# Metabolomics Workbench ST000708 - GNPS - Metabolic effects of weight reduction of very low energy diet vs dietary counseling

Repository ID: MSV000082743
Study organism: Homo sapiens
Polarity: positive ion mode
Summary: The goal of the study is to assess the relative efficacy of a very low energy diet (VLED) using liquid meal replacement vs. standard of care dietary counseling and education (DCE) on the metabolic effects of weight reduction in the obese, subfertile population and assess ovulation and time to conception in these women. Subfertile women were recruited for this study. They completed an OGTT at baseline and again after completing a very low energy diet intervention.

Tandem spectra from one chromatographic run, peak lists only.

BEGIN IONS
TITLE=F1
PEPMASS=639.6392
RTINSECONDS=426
88.113 34
264.268 6
516.517 1
534.525 19
552.536 9
639.639 100
END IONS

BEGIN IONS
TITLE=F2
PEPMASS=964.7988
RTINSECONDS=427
413.266 17
574.517 100
964.792 52
END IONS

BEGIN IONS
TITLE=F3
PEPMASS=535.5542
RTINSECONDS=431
252.270 9
253.271 8
264.269 93
265.273 100
270.280 2
282.280 13
283.282 12
505.518 7
517.517 25
END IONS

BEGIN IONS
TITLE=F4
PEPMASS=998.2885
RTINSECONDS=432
281.050 8
341.018 8
355.070 22
371.101 25
429.088 20
445.119 16
503.107 10
519.138 3
963.251 17
998.287 100
END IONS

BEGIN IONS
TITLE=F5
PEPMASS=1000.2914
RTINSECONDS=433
355.070 12
357.068 7
371.101 13
372.101 6
373.100 7
429.088 9
431.086 7
445.120 7
965.249 16
1000.286 100
END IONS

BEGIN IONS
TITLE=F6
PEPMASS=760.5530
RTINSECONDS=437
445.203 5
492.344 12
579.537 34
580.539 4
603.904 5
628.267 6
671.311 5
715.455 4
739.027 3
760.552 100
END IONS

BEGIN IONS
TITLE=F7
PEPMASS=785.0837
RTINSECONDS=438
146.981 15
455.258 4
579.534 17
580.540 24
601.517 36
602.520 52
725.509 54
726.512 100
783.083 5
785.082 26
END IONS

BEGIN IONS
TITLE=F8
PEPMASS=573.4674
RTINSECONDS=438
59.063 18
71.091 1
300.235 7
356.291 5
384.318 2
523.187 3
573.465 100
END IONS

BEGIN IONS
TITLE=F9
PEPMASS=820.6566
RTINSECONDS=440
184.073 10
760.508 6
762.598 100
820.651 25
END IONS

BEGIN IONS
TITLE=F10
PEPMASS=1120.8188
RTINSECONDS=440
184.074 7
579.533 2
762.598 50
763.599 30
764.608 3
784.570 9
784.597 8
785.571 4
851.456 5
1120.823 100
END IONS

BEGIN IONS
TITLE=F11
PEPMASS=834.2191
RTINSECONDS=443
223.063 3
266.999 4
281.052 7
297.083 2
341.018 6
355.071 28
371.100 31
429.089 10
445.120 13
834.219 100
END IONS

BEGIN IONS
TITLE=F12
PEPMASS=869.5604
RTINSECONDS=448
579.535 2
601.517 4
725.509 10
784.583 63
869.560 100
END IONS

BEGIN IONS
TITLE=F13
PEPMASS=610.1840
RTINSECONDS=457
147.064 2
221.084 9
266.997 11
281.052 9
355.070 48
400.986 5
415.038 3
489.059 2
577.128 2
610.184 100
END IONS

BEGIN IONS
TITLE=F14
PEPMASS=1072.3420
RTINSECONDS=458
281.050 28
341.018 29
355.070 100
371.101 92
429.089 69
445.120 71
503.108 35
519.136 14
577.124 10
1037.271 77
END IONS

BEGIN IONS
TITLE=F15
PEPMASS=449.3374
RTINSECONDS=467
59.063 100
102.131 4
241.040 3
283.137 3
315.946 2
350.347 3
366.218 3
391.255 4
END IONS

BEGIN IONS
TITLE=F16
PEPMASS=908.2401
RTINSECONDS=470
266.998 3
281.051 6
297.083 2
341.018 7
355.070 19
371.101 22
429.089 11
445.117 18
519.139 3
908.238 100
END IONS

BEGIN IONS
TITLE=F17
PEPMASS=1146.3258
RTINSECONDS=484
281.051 4
341.017 4
355.070 13
371.100 13
429.089 11
445.120 10
503.108 4
519.138 2
1111.289 14
1146.328 100
END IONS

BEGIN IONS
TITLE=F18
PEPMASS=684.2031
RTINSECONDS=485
147.065 3
207.031 5
221.084 8
266.998 4
281.051 6
341.018 28
355.070 19
400.985 4
429.089 44
684.203 100
END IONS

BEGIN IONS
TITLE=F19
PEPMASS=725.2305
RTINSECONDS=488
59.062 15
59.077 5
335.127 44
609.392 30
723.272 24
725.232 100
END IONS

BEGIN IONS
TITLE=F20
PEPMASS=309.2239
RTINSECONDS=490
84.086 34
127.089 33
143.150 32
208.099 46
224.127 40
225.125 44
226.151 32
226.183 36
267.145 100
267.181 74
END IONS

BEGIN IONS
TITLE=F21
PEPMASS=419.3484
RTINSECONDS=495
57.072 10
71.086 13
85.102 11
107.051 54
127.151 17
149.022 100
149.066 16
167.069 12
275.168 19
293.173 19
END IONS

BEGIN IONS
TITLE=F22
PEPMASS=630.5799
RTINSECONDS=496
100.112 90
383.321 52
384.317 49
385.320 74
411.349 42
412.350 100
413.358 73
441.397 24
468.415 50
469.412 77
END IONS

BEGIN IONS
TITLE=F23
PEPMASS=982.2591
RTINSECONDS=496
266.998 2
281.050 4
297.081 2
341.017 5
355.070 17
371.101 18
429.089 8
445.118 15
519.139 3
982.256 100
END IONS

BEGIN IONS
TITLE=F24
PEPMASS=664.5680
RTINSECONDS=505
124.973 3
377.256 8
495.262 4
496.269 6
552.332 6
608.400 11
629.535 95
646.562 10
647.544 27
664.573 100
END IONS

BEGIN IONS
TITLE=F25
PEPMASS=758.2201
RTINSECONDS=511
147.065 2
207.030 1
221.084 3
281.051 15
341.018 7
355.071 5
415.036 5
429.088 8
503.108 11
758.221 100
END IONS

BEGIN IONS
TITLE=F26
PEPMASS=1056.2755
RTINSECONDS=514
266.999 2
281.050 4
341.018 5
355.070 13
371.100 18
429.089 8
445.120 12
503.107 2
519.136 3
1056.277 100
END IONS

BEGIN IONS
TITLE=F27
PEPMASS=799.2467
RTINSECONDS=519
59.063 5
355.066 3
391.265 3
391.289 4
392.286 6
737.433 3
737.456 3
739.110 5
739.438 3
799.248 100
END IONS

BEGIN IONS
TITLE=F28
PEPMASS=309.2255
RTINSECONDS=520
59.049 11
127.088 16
189.045 11
249.071 12
249.117 21
249.140 12
267.147 20
267.154 20
267.192 38
309.223 100
END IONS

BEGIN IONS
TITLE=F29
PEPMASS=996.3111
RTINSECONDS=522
281.052 4
297.080 4
341.022 5
355.070 22
371.103 22
429.087 14
445.115 11
445.150 6
979.696 5
996.313 100
END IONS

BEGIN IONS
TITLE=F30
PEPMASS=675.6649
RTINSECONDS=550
360.353 24
640.629 100
658.639 3
675.667 12
END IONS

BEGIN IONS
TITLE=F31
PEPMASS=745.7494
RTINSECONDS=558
88.075 6
88.113 46
493.346 1
667.478 2
685.404 4
685.624 3
696.626 3
745.740 100
END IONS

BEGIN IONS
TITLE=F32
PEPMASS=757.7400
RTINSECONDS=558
100.112 25
281.051 4
337.240 14
338.246 18
397.297 4
398.314 3
429.085 2
696.606 9
697.587 59
757.742 100
END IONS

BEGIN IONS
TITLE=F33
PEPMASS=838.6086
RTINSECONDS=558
419.246 10
521.260 8
761.504 79
773.542 62
778.592 100
791.552 50
803.590 3
803.644 3
821.587 5
821.613 3
END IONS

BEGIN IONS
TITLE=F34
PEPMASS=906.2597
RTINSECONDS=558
221.084 3
281.051 4
295.106 1
341.019 5
355.071 12
415.040 1
429.089 18
503.112 2
889.236 1
906.260 100
END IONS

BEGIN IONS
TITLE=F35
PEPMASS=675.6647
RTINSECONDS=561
360.353 14
640.630 100
658.641 2
675.667 12
END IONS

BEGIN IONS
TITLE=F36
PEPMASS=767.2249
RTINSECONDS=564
223.063 32
266.999 17
281.054 53
297.086 24
341.024 29
355.070 100
371.100 90
429.089 35
445.115 30
767.228 81
END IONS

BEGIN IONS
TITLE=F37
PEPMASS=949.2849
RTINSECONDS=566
59.064 4
848.302 3
889.377 4
889.575 4
900.628 1
939.589 1
949.285 100
END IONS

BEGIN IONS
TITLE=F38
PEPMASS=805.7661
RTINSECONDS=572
223.064 31
281.051 51
341.017 32
355.070 100
356.070 49
357.068 37
371.101 87
372.102 45
429.087 37
445.120 34
END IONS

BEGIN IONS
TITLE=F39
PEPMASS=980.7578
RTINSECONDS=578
281.050 5
291.232 8
341.018 3
355.070 4
429.088 6
430.088 3
503.108 5
655.493 11
963.728 100
980.752 27
END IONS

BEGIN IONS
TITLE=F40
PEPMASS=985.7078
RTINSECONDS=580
283.047 1
357.069 1
431.089 1
432.086 1
677.474 2
985.708 100
END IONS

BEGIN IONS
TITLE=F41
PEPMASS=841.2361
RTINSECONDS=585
281.049 45
341.019 38
355.071 97
371.100 89
429.089 46
445.116 29
764.504 28
776.539 18
794.552 19
841.244 100
END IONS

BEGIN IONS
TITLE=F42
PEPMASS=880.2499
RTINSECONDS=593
281.051 18
341.016 13
355.069 40
356.069 18
357.067 18
371.101 30
372.103 19
373.098 14
429.087 13
880.255 100
END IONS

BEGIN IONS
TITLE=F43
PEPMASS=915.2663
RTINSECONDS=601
223.063 7
266.999 10
281.051 24
297.082 9
341.018 23
355.070 61
371.101 55
429.088 31
445.118 29
915.264 100
END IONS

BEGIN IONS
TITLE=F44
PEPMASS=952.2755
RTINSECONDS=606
267.000 14
281.052 25
297.082 9
341.019 23
355.070 73
371.102 71
429.091 38
445.121 36
503.112 9
952.276 100
END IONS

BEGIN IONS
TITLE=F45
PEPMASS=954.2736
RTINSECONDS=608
281.050 14
341.017 13
355.069 33
356.071 14
357.069 14
371.101 33
372.100 15
429.088 12
445.120 14
954.275 100
END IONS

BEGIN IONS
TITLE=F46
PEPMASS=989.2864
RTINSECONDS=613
266.999 9
281.051 20
297.083 6
341.018 20
355.070 60
371.101 56
429.090 33
445.119 29
503.109 10
989.283 100
END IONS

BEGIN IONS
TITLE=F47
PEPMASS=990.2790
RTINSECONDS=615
266.998 7
281.050 14
341.018 13
355.070 40
356.071 14
371.101 36
372.102 12
429.087 19
445.119 18
990.284 100
END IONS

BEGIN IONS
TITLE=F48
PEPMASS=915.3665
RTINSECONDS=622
609.867 10
610.873 96
611.880 100
612.885 61
613.890 24
614.893 4
END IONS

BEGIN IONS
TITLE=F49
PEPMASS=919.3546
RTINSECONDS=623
612.885 3
613.892 36
614.896 59
615.899 5
916.419 1
919.353 100
END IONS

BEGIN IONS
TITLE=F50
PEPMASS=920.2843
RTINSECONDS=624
612.888 2
613.892 35
614.896 85
615.899 100
616.903 5
917.416 3
END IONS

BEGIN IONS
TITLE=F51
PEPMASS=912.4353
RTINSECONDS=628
606.850 7
607.853 83
608.859 100
609.866 91
610.871 67
611.878 46
612.883 30
613.890 11
909.407 3
END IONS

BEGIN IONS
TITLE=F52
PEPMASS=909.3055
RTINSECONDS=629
604.841 12
605.848 14
606.850 15
607.860 11
608.862 12
609.871 9
610.869 4
611.885 5
612.885 4
909.304 100
END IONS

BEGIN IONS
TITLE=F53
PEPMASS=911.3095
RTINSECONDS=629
606.852 13
607.852 17
608.861 15
609.862 14
610.876 8
611.881 7
612.885 6
613.893 2
909.403 1
911.312 100
END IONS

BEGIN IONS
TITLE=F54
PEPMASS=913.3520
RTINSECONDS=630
607.834 3
607.858 4
608.856 89
609.866 100
610.874 84
611.878 59
612.888 34
613.893 15
END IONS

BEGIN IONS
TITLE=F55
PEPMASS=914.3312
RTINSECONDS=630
608.862 2
609.866 23
610.874 26
611.879 20
612.885 11
613.894 4
614.892 1
914.330 100
END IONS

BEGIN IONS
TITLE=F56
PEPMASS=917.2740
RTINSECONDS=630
611.875 10
612.886 100
613.892 58
614.895 5
END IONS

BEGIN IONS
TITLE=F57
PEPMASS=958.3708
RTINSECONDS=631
59.061 1
59.077 1
910.397 1
941.377 3
958.379 100
END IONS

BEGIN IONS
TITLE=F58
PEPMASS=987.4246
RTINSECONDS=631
88.073 1
88.116 5
855.738 1
865.753 5
904.326 4
921.301 3
987.410 100
END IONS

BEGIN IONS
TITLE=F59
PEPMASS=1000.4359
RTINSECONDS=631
100.116 2
102.131 3
918.287 11
919.593 1
923.520 9
940.301 3
1000.433 100
END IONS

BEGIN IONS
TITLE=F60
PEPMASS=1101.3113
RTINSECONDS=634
281.049 8
341.019 6
355.070 24
356.070 6
371.101 23
372.103 7
429.088 12
430.089 5
445.120 13
1101.312 100
END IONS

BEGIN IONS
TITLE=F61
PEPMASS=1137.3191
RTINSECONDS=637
266.999 5
281.051 11
341.018 12
355.070 38
371.101 37
429.087 23
445.120 23
503.108 7
519.139 4
1137.321 100
END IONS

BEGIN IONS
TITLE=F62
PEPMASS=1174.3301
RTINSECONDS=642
267.001 8
281.051 11
297.080 6
341.023 11
355.072 40
371.102 35
429.088 22
445.118 27
503.117 7
1174.331 100
END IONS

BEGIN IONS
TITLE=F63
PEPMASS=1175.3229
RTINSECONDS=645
281.050 8
341.018 8
355.070 23
356.070 5
371.099 19
372.101 6
429.087 12
430.097 4
445.117 12
1175.333 100
END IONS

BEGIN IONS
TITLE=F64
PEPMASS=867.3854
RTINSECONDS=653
253.252 3
578.688 2
579.534 100
580.538 96
865.050 3
END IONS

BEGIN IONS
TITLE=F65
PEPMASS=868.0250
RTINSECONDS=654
253.252 3
578.690 3
579.533 71
580.537 100
582.118 4
865.048 4
END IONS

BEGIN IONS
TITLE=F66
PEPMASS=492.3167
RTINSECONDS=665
60.083 2
102.128 100
251.045 3
307.109 5
363.172 10
419.237 6
475.297 13
492.318 4
END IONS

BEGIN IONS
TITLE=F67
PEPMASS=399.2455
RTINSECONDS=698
173.096 15
199.071 19
256.963 26
299.166 44
338.929 16
338.966 100
339.152 10
363.301 9
381.315 48
382.383 13
END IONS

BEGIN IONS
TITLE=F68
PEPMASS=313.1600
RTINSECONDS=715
65.040 2
91.055 77
105.029 4
121.030 2
149.023 100
187.028 2
205.085 28
239.068 4
269.035 9
296.193 2
END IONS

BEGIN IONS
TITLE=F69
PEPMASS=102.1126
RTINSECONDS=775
58.068 16
60.047 100
60.084 33
72.082 3
74.098 11
END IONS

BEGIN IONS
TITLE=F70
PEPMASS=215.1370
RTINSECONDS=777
69.963 9
71.941 6
89.034 7
113.951 100
131.080 14
131.961 13
141.958 4
154.977 79
173.128 31
174.008 11
END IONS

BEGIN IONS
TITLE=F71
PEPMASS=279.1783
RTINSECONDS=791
98.976 95
121.029 4
149.023 100
158.996 42
159.032 64
173.051 4
201.046 35
205.085 9
219.053 18
219.090 17
END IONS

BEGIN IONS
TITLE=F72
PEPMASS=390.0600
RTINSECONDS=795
264.023 9
267.002 15
312.937 10
346.019 9
355.073 65
355.285 100
357.069 20
373.094 36
373.308 36
373.337 9
END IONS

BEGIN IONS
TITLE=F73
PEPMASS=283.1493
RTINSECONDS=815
96.952 10
102.969 26
114.961 100
162.989 11
163.025 22
171.024 32
223.048 9
223.105 6
227.085 23
265.247 6
END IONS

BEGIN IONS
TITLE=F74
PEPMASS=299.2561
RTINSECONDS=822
96.952 16
130.938 83
153.012 7
156.103 4
180.980 6
187.000 100
238.932 5
238.951 3
243.063 45
281.247 7
END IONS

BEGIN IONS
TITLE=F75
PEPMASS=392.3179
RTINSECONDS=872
57.073 2
71.087 3
113.133 2
149.023 100
150.026 51
167.033 12
168.037 6
279.159 4
280.163 7
END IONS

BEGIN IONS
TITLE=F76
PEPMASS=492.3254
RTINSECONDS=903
60.083 2
102.128 100
251.048 3
307.109 4
363.172 12
419.235 9
475.298 17
492.327 6
END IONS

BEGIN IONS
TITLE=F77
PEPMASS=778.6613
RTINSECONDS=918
221.047 17
461.293 5
473.327 27
489.327 4
491.337 3
713.576 4
725.616 10
743.621 100
761.630 14
778.658 83
END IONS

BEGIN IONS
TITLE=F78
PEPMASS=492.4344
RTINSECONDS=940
60.083 2
102.128 100
251.046 3
307.110 4
363.172 11
419.234 7
475.294 14
END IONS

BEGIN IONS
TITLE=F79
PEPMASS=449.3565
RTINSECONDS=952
59.063 100
102.129 3
366.227 3
END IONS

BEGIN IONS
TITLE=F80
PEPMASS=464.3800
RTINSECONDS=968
74.098 100
88.113 11
147.067 8
207.032 10
341.015 17
342.013 6
343.017 64
429.084 16
431.089 68
447.118 100
END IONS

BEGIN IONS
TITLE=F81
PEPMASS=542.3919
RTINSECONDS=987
101.060 6
196.972 7
222.993 7
225.007 38
235.024 10
253.036 13
477.275 6
495.313 7
507.335 100
525.351 33
END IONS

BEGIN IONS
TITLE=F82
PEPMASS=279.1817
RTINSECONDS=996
54.989 2
98.976 100
121.029 3
149.023 78
158.996 44
159.032 69
201.046 26
205.086 7
219.054 20
219.089 17
END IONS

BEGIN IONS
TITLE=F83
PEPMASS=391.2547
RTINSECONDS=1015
71.087 3
113.133 2
121.028 2
149.023 100
167.034 13
261.148 2
279.159 7
END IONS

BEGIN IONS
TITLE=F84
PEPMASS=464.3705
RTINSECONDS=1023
74.098 55
88.112 6
341.018 7
342.016 4
343.017 42
381.239 6
429.089 7
431.085 32
447.116 56
464.372 100
END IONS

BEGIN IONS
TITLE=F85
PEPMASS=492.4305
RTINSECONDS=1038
60.084 3
102.128 100
251.047 3
307.110 6
363.173 12
419.235 8
475.297 15
END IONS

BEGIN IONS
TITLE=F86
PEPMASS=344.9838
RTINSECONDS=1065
98.984 3
104.992 22
180.979 4
181.014 16
225.008 3
262.981 100
285.062 3
328.013 7
328.081 24
344.984 98
END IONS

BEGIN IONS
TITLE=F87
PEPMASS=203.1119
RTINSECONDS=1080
82.999 100
101.009 73
101.951 9
102.092 17
119.022 5
143.019 19
143.055 91
161.065 5
161.095 7
203.111 32
END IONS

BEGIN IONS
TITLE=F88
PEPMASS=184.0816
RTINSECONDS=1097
82.999 100
101.009 55
101.108 8
101.951 9
111.004 7
119.019 5
124.024 56
143.018 10
143.054 42
184.078 23
END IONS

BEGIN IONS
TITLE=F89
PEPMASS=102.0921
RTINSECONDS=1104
58.067 2
60.048 100
60.085 8
102.093 68
END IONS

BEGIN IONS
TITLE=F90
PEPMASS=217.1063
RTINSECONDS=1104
54.988 7
96.958 5
98.976 100
114.916 16
155.071 7
157.016 35
157.034 8
158.944 16
173.076 12
174.940 5
END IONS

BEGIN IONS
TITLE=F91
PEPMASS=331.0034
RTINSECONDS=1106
91.056 20
98.984 100
149.023 27
150.026 35
174.993 22
176.988 39
253.001 45
312.932 18
314.149 46
331.001 52
END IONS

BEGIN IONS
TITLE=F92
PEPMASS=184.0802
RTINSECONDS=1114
82.999 100
84.084 6
101.011 49
101.108 19
101.950 10
124.024 55
142.092 12
143.018 10
143.055 41
184.081 35
END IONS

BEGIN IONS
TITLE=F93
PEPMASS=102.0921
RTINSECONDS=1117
58.068 2
60.048 100
60.085 9
102.093 70
END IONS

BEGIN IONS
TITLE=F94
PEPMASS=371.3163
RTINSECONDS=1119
59.064 21
101.059 28
111.044 40
129.055 100
241.181 40
256.963 18
259.194 47
270.142 16
354.383 35
355.095 28
END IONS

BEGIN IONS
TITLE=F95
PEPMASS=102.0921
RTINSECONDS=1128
60.048 100
60.083 7
102.092 65
END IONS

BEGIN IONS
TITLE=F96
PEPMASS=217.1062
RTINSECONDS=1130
54.989 6
98.976 100
111.045 7
114.919 21
155.072 16
157.016 51
158.013 7
158.993 6
173.080 11
217.106 45
END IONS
